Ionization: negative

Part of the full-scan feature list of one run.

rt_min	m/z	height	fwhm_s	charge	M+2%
9.03	195.813	3.1e1	4	-	-
9.03	339.201	2.0e1	9	-	-
9.04	162.839	3.5e1	9	-	-
9.04	115.920	3.0e1	28	-	-
9.04	163.864	1.2e1	6	-	-
9.04	122.901	1.0e1	7	-	-
9.04	208.824	6.4e0	9	-	-
9.05	162.982	1.1e1	5	-	-
9.05	176.824	1.0e1	3	-	-
9.06	174.831	2.7e1	6	-	-
9.06	159.871	1.4e1	6	-	-
9.06	123.904	7.1e0	5	-	-
9.07	122.894	9.9e0	7	-	-
9.07	173.867	9.1e0	9	-	-
9.08	100.928	1.6e1	6	-	-
9.09	127.867	2.0e1	5	-	-
9.09	125.913	7.2e0	6	-	-
9.10	168.838	4.1e1	13	-	-
9.12	103.919	1.4e1	3	-	-
9.12	127.872	2.4e1	6	-	-
9.12	182.865	5.2e0	5	-	-
9.13	114.937	9.1e0	9	-	-
9.14	221.149	1.5e1	7	-	-
9.14	101.939	7.8e0	7	-	-
9.15	176.830	9.1e0	5	-	-
9.15	138.867	8.1e0	4	-	-
9.15	262.851	6.1e0	4	-	-
9.16	112.984	7.1e0	3	-	-
9.17	118.927	6.6e0	4	-	-
9.17	206.829	1.1e1	10	-	-
9.18	199.806	2.4e1	15	-	-
9.18	520.058	1.8e1	5	-	-
9.18	183.019	1.1e1	3	-	-
9.18	122.891	9.1e0	12	-	-
9.18	207.825	8.1e0	5	-	-
9.19	127.869	2.4e1	12	-	-
9.19	368.978	1.1e1	4	-	-
9.19	101.944	7.7e0	5	-	-
9.20	197.807	4.6e1	3	-	-
9.20	162.842	4.3e1	9	-	-
9.20	160.841	4.2e1	7	-	-
9.20	115.917	2.7e1	5	-	-
9.21	197.900	7.1e0	5	-	-
9.22	134.983	8.7e0	7	-	-
9.23	556.008	1.0e1	4	-	-
9.23	178.865	9.8e0	5	-	-
9.23	206.975	1.0e1	6	-	-
9.25	368.983	9.7e0	4	-	-
9.26	141.868	1.5e1	10	-	-
9.28	530.086	5.7e1	8	1	-
9.28	174.828	1.8e1	3	-	-
9.28	159.869	1.3e1	8	-	-
9.29	405.259	1.0e1	4	-	-
9.30	122.895	1.1e1	6	-	-
9.30	173.871	9.1e0	3	-	-
9.31	125.875	4.5e1	27	-	-
9.31	143.865	7.1e0	8	-	-
9.32	162.983	1.1e1	5	-	-
9.32	179.839	9.1e0	4	-	-
9.33	208.835	8.1e0	3	-	-
9.34	195.811	3.9e1	5	-	-
9.35	162.838	3.7e1	8	-	-
9.35	102.947	1.8e1	5	-	-
9.35	190.929	5.1e0	5	-	-
9.37	134.883	2.2e1	4	-	-
9.39	339.195	2.4e1	11	-	-
9.39	174.831	2.2e1	6	-	-
9.39	117.928	2.2e1	30	-	-
9.39	168.985	1.0e1	5	-	-
9.40	209.829	7.1e0	4	-	-
9.41	199.805	3.6e1	11	-	-
9.41	127.871	2.4e1	6	-	-
9.41	174.826	2.4e1	4	-	-
9.41	112.986	9.1e0	5	-	-
9.41	143.868	9.1e0	10	-	-
9.41	182.860	8.1e0	5	-	-
9.43	118.933	8.1e0	5	-	-
9.44	138.872	1.6e1	6	-	-
9.45	172.832	4.9e1	53	-	-
9.45	163.849	9.1e0	4	-	-
9.46	162.841	4.5e1	12	-	-
9.46	236.105	1.9e1	4	-	-
9.47	176.832	1.3e1	6	-	-
9.47	173.871	1.1e1	3	-	-
9.49	100.934	1.7e1	3	-	-
9.50	159.868	1.7e1	5	-	-
9.50	221.153	1.3e1	4	-	-
9.50	118.994	8.1e0	4	-	-
9.51	243.792	5.1e0	5	-	-
9.52	164.838	1.7e1	12	-	-
9.53	127.869	3.3e1	6	-	-
9.55	141.869	1.5e1	11	-	-
9.55	173.867	1.2e1	6	-	-
9.56	368.971	4.6e1	10	-	-
9.57	174.829	2.1e1	4	-	-
9.57	395.251	6.1e0	5	-	-
9.58	339.198	1.7e1	5	-	-
9.58	158.857	7.1e0	7	-	-
9.59	136.877	1.8e1	6	-	-
9.59	134.892	1.5e1	5	-	-
9.59	217.867	5.1e0	4	-	-
9.60	100.929	1.4e1	9	-	-
9.60	168.983	1.2e1	8	-	-
9.60	138.875	1.0e1	4	-	-
9.60	177.848	7.1e0	5	-	-
9.60	153.877	6.2e0	8	-	-
9.61	122.892	1.1e1	8	-	-
9.61	177.843	1.0e1	4	-	-
9.61	206.830	7.1e0	3	-	-
9.62	262.859	8.1e0	5	-	-
9.63	368.973	5.5e1	3	-	-
9.63	174.832	2.2e1	3	-	-
9.63	102.948	1.9e1	9	-	-
9.64	118.991	7.1e0	6	-	-
9.64	162.978	7.1e0	9	-	-
9.64	178.981	5.8e0	6	-	-
9.65	127.871	3.3e1	10	-	-
9.65	100.933	1.8e1	6	-	-
9.65	103.920	1.1e1	5	-	-
9.65	114.932	9.1e0	11	-	-
9.65	135.899	8.1e0	3	-	-
9.66	179.841	1.2e1	4	-	-
9.66	112.983	7.1e0	7	-	-
9.67	162.840	5.5e1	17	-	-
9.67	101.943	6.6e0	4	-	-
9.67	137.893	5.1e0	5	-	-
9.67	206.968	9.1e0	4	-	-
9.69	160.842	5.5e1	29	-	-
9.70	183.014	1.2e1	7	-	-
9.70	134.989	1.1e1	7	-	-
9.70	151.877	7.0e0	3	-	-
9.72	164.838	2.0e1	4	-	-
9.72	168.987	9.1e0	3	-	-
9.73	368.980	3.4e1	6	-	-
9.73	137.009	3.4e1	62	-	-
9.73	180.857	8.1e0	4	-	-
9.73	171.835	5.1e0	3	-	-
9.74	176.836	9.1e0	6	-	-
9.75	127.874	2.4e1	6	-	-
9.76	172.831	5.7e1	42	-	-
9.76	125.874	4.8e1	24	-	-
9.76	138.868	1.0e1	4	-	-
9.77	339.200	2.3e1	5	-	-
9.78	177.851	1.5e1	5	-	-
9.78	138.874	1.2e1	5	-	-
9.79	197.808	6.0e1	5	-	-
9.79	100.931	1.5e1	6	-	-
9.79	134.894	1.4e1	8	-	-
9.80	162.840	5.5e1	11	-	-
9.80	195.808	5.2e1	6	-	-
9.80	151.878	8.2e0	4	-	-
9.81	195.814	4.6e1	7	-	-
9.81	134.889	2.7e1	6	-	-
9.81	183.006	6.1e0	4	-	-
9.82	164.840	2.2e1	6	-	-
9.83	314.727	6.1e0	4	-	-
9.84	162.837	4.8e1	8	-	-
9.85	115.920	3.3e1	39	-	-
9.85	164.833	1.5e1	5	-	-
9.85	146.940	1.1e1	3	-	-
9.86	161.859	1.9e1	12	-	-
9.86	138.868	1.2e1	3	-	-
9.86	114.935	1.0e1	9	-	-
9.86	318.730	1.0e1	3	-	-
9.86	103.923	7.1e0	3	-	-
9.90	174.829	2.9e1	5	-	-
9.92	176.839	8.1e0	4	-	-
9.93	103.915	8.1e0	7	-	-
9.93	241.796	7.4e0	3	-	-
9.94	183.014	1.5e1	10	-	-
9.94	178.976	6.1e0	9	-	-
9.95	102.947	2.6e1	18	-	-
9.95	143.854	5.1e0	7	-	-
9.97	141.868	1.8e1	6	-	-
9.97	118.990	7.1e0	7	-	-
9.98	174.827	2.4e1	5	-	-
9.98	339.198	2.2e1	5	-	-
9.99	339.209	2.0e1	6	-	-
9.99	405.271	1.5e1	8	-	-
9.99	270.862	7.1e0	4	-	-
10.00	159.865	1.4e1	4	-	-
10.00	182.860	9.1e0	7	-	-
10.00	155.867	5.7e0	8	-	-
10.01	177.848	1.2e1	4	-	-
10.02	127.872	2.7e1	5	-	-
10.02	405.260	1.4e1	4	-	-
10.03	143.862	1.3e1	3	-	-
10.04	138.870	1.4e1	8	-	-
10.04	134.988	7.1e0	4	-	-
10.05	114.928	7.1e0	8	-	-
10.05	135.895	7.1e0	7	-	-
10.05	129.868	7.1e0	5	-	-
10.06	178.871	1.1e1	8	-	-
10.06	118.897	7.1e0	8	-	-
10.06	153.876	6.2e0	5	-	-
10.08	485.275	1.7e1	11	-	-
10.08	161.875	1.3e1	6	-	-
10.09	199.802	3.6e1	6	-	-
10.09	122.895	6.1e0	7	-	-
10.10	127.870	3.0e1	12	-	-
